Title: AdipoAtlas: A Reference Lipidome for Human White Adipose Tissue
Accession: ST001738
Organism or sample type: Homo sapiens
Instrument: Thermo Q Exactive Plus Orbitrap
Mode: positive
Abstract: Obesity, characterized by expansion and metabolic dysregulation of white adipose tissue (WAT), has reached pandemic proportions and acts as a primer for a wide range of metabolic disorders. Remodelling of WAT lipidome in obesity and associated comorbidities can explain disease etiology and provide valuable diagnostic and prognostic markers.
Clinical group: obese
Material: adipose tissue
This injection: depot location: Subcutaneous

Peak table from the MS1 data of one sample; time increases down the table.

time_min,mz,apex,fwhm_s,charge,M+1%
1.02,463.346,2.1e5,5,-,-
1.03,674.505,8.4e5,9,1,44
1.03,315.196,6.2e5,11,-,-
1.03,476.369,2.6e5,11,-,-
1.04,794.591,2.5e5,7,-,-
1.04,767.563,2.2e5,6,-,-
1.05,749.534,2.7e5,10,-,-
1.06,291.145,1.3e6,7,1,16
1.06,217.120,2.8e5,11,-,-
1.07,184.118,4.3e5,12,-,-
1.08,464.228,4.3e5,6,1,45
1.08,215.089,3.1e5,7,-,-
1.08,764.543,1.0e6,9,1,39
1.08,321.131,7.8e5,10,-,-
1.08,569.542,6.8e5,7,-,-
1.08,462.343,6.4e5,11,-,-
1.08,766.559,5.7e5,7,-,-
1.08,474.291,4.3e5,9,-,-
1.08,758.581,3.6e5,8,-,-
1.08,448.327,3.1e5,17,-,-
1.08,426.322,2.6e5,5,-,-
1.08,670.474,2.5e5,13,-,-
1.08,872.631,2.2e5,4,-,-
1.09,766.531,2.7e6,7,1,47
1.09,460.276,2.0e6,8,1,24
1.09,742.561,2.0e6,8,1,39
1.09,732.547,1.4e6,7,1,40
1.09,874.574,1.4e6,11,1,45
1.09,460.319,1.4e6,10,2,47
1.09,862.626,1.3e6,9,-,-
1.09,746.562,1.2e6,7,1,39
1.09,358.244,8.2e5,9,-,-
1.09,878.600,7.7e5,5,1,49
1.09,660.490,6.8e5,9,1,39
1.09,496.348,6.3e5,10,-,-
1.09,752.516,5.7e5,5,1,41
1.09,402.234,4.8e5,12,-,-
1.09,656.458,4.2e5,7,-,-
1.09,437.791,3.3e5,7,-,-
1.09,816.641,2.9e5,7,-,-
1.09,487.343,2.8e5,11,-,-
1.09,588.323,2.7e5,15,-,-
1.09,164.967,2.1e5,6,-,-
1.10,184.108,1.2e6,13,-,-
1.10,818.584,8.7e5,8,-,-
1.10,509.357,4.8e5,8,-,-
1.10,902.605,4.7e5,11,1,65
1.10,477.329,4.6e5,10,-,-
1.10,846.615,3.8e5,6,-,-
1.10,788.609,2.9e5,7,-,-
1.10,150.027,2.8e5,6,-,-
1.10,167.034,2.7e5,5,-,-
1.10,532.333,2.6e5,6,-,-
1.10,530.281,2.1e5,4,-,-
1.10,372.322,2.1e5,7,-,-
1.11,328.233,9.9e5,9,-,-
1.11,404.293,8.1e5,8,2,47
1.11,245.079,3.8e5,7,-,-
1.11,297.155,2.1e5,17,-,-
1.12,153.114,1.5e6,7,-,-
1.12,179.129,5.8e5,4,-,-
1.12,269.160,5.5e5,13,-,-
1.12,718.531,5.5e5,7,1,54
1.12,192.125,5.5e5,4,-,-
1.12,180.125,4.9e5,9,-,-
1.12,152.118,4.2e5,5,-,-
1.12,155.129,4.2e5,12,-,-
1.12,177.114,4.1e5,7,-,-
1.12,692.487,3.7e5,13,-,-
1.12,204.124,3.2e5,22,-,-
1.12,331.267,2.6e5,11,-,-
1.12,973.738,2.6e5,13,-,-
1.12,381.143,2.4e5,9,-,-
1.12,231.136,2.2e5,5,-,-
1.13,151.098,1.3e6,7,-,-
1.13,411.223,6.8e5,16,-,-
1.13,418.309,4.2e5,7,-,-
1.13,374.239,3.1e5,10,-,-
1.13,216.069,2.6e5,6,-,-
1.13,498.382,2.3e5,7,-,-
1.13,235.129,2.2e5,10,-,-
1.14,863.629,6.5e5,10,-,-
1.14,402.270,6.4e5,10,-,-
1.14,521.355,4.8e5,10,-,-
1.14,819.587,4.4e5,7,-,-
1.14,218.093,4.0e5,13,-,-
1.14,161.082,3.4e5,6,-,-
1.14,286.201,3.2e5,23,-,-
1.14,483.336,3.1e5,9,-,-
1.14,946.631,2.9e5,12,-,-
1.14,286.186,2.9e5,15,-,-
1.14,509.858,2.3e5,10,-,-
1.14,392.137,2.3e5,6,-,-
1.14,217.155,2.1e5,5,-,-
1.14,244.227,2.0e5,8,-,-
1.14,429.253,9.1e5,20,-,-
1.14,704.516,5.1e5,6,-,-
1.14,809.571,4.1e5,10,-,-
1.14,255.064,3.9e5,5,-,-
1.14,496.850,3.9e5,10,-,-
